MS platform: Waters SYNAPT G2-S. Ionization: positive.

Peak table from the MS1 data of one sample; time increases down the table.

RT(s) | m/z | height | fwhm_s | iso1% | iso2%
659 | 335.227 | 2.5e3 | 33 | - | -
659 | 135.127 | 2.4e3 | 27 | - | -
662 | 353.237 | 3.4e3 | 27 | 27 | 20
662 | 191.195 | 3.0e3 | 23 | 18 | -
662 | 253.237 | 2.3e3 | 16 | - | -
662 | 435.183 | 2.1e3 | 56 | - | -
664 | 337.132 | 4.4e4 | 6 | 18 | -
664 | 149.072 | 4.0e4 | 6 | - | -
664 | 353.107 | 1.6e4 | 6 | - | -
664 | 186.200 | 1.3e4 | 19 | - | -
664 | 105.041 | 7.4e3 | 6 | - | -
664 | 451.210 | 2.3e3 | 14 | - | -
664 | 285.117 | 2.2e3 | 20 | - | -
664 | 95.093 | 1.9e3 | 175 | - | -
664 | 341.225 | 1.8e3 | 18 | - | -
664 | 297.242 | 1.8e3 | 14 | - | -
667 | 210.202 | 2.9e3 | 12 | - | -
667 | 118.074 | 2.4e3 | 19 | - | -
667 | 576.350 | 2.2e3 | 10 | - | -
669 | 253.162 | 2.7e3 | 12 | - | -
669 | 280.258 | 2.4e3 | 90 | - | -
671 | 281.270 | 6.9e3 | 117 | 26 | -
671 | 281.195 | 4.2e3 | 14 | - | -
671 | 319.250 | 3.1e3 | 66 | - | -
671 | 212.987 | 2.8e3 | 16 | - | -
671 | 139.123 | 1.7e3 | 10 | - | -
673 | 839.359 | 2.5e4 | 10 | 42 | 23
673 | 818.427 | 1.2e4 | 10 | 53 | -
673 | 823.384 | 1.0e4 | 10 | 43 | -
673 | 295.250 | 3.1e3 | 133 | - | -
673 | 365.319 | 1.9e3 | 10 | - | -
676 | 354.314 | 1.3e5 | 8 | 18 | -
676 | 175.147 | 3.5e4 | 8 | - | -
676 | 103.083 | 2.8e4 | 8 | - | -
676 | 359.270 | 1.8e4 | 8 | - | -
676 | 375.244 | 1.5e4 | 8 | - | -
676 | 732.607 | 4.4e3 | 10 | - | -
676 | 314.368 | 4.3e3 | 8 | - | -
676 | 271.191 | 2.2e3 | 10 | - | -
678 | 402.391 | 4.6e4 | 6 | 27 | -
